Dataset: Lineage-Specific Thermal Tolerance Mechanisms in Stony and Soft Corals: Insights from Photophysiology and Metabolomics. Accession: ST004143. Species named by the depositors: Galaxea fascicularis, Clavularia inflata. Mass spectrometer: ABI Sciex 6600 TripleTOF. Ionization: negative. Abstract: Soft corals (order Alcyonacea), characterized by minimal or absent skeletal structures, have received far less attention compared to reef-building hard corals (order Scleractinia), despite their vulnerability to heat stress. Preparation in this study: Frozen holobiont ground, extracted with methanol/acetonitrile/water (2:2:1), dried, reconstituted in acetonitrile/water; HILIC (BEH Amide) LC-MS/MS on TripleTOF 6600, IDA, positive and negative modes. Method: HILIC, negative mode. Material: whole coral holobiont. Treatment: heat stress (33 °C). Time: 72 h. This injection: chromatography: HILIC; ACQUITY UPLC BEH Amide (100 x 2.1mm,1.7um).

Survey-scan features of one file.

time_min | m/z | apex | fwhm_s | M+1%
0.78 | 355.263 | 8.3e3 | 4 | -
0.78 | 287.273 | 8.2e3 | 3 | -
0.78 | 355.070 | 6.2e3 | 7 | -
0.78 | 192.030 | 4.8e3 | 4 | -
0.79 | 476.275 | 2.4e4 | 6 | -
0.79 | 330.216 | 2.2e4 | 3 | -
0.79 | 304.058 | 1.3e4 | 4 | -
0.79 | 337.310 | 9.7e3 | 4 | -
0.79 | 306.055 | 5.5e3 | 3 | -
0.79 | 474.262 | 4.0e3 | 5 | -
0.79 | 180.011 | 3.2e3 | 3 | -
0.80 | 406.159 | 2.9e4 | 3 | -
0.80 | 205.195 | 1.2e4 | 3 | -
0.81 | 440.245 | 1.7e4 | 3 | 24
0.81 | 385.164 | 8.0e3 | 5 | -
0.81 | 295.260 | 6.4e3 | 3 | -
0.81 | 248.187 | 6.1e3 | 12 | -
0.81 | 463.050 | 6.0e3 | 4 | -
0.81 | 256.995 | 4.8e3 | 7 | -
0.81 | 418.175 | 3.4e3 | 3 | -
0.82 | 267.232 | 2.4e4 | 2 | -
0.82 | 300.264 | 2.2e4 | 2 | -
0.82 | 267.098 | 1.7e4 | 4 | -
0.82 | 348.007 | 1.5e4 | 4 | -
0.82 | 203.180 | 1.5e4 | 3 | -
0.82 | 350.006 | 1.5e4 | 2 | -
0.82 | 326.197 | 1.3e4 | 2 | -
0.82 | 442.259 | 7.2e3 | 4 | -
0.82 | 426.229 | 5.3e3 | 3 | -
0.82 | 282.367 | 3.7e3 | 3 | -
0.82 | 377.221 | 3.2e3 | 6 | -
0.83 | 393.146 | 3.3e4 | 7 | -
0.83 | 254.426 | 2.4e4 | 2 | -
0.83 | 252.418 | 2.1e4 | 3 | -
0.83 | 274.332 | 1.5e4 | 4 | -
0.83 | 330.108 | 1.3e4 | 5 | 19
0.83 | 462.295 | 8.5e3 | 3 | -
0.83 | 142.050 | 7.3e3 | 4 | -
0.83 | 250.072 | 5.5e3 | 9 | -
0.83 | 182.825 | 4.3e3 | 3 | -
